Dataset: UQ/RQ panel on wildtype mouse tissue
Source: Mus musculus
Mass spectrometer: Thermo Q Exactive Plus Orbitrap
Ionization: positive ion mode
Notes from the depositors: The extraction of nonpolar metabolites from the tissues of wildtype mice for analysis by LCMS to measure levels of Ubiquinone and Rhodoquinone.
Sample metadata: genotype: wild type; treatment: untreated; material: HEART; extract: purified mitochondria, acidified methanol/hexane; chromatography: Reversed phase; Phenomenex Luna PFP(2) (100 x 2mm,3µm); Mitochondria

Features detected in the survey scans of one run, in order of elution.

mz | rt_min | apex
774.604 | 11.33 | 1.9e4
749.528 | 11.33 | 1.8e4
744.557 | 11.33 | 2.3e4
807.571 | 11.35 | 1.7e4
876.552 | 11.35 | 1.8e4
814.534 | 11.37 | 5.2e4
789.547 | 11.38 | 5.2e4
813.701 | 11.39 | 5.8e4
814.558 | 11.39 | 4.9e4
814.534 | 11.40 | 5.1e4
845.612 | 11.41 | 1.7e4
813.701 | 11.43 | 6.4e4
813.676 | 11.46 | 5.8e4
814.559 | 11.46 | 4.4e4
890.608 | 11.46 | 1.8e4
776.563 | 11.48 | 1.7e4
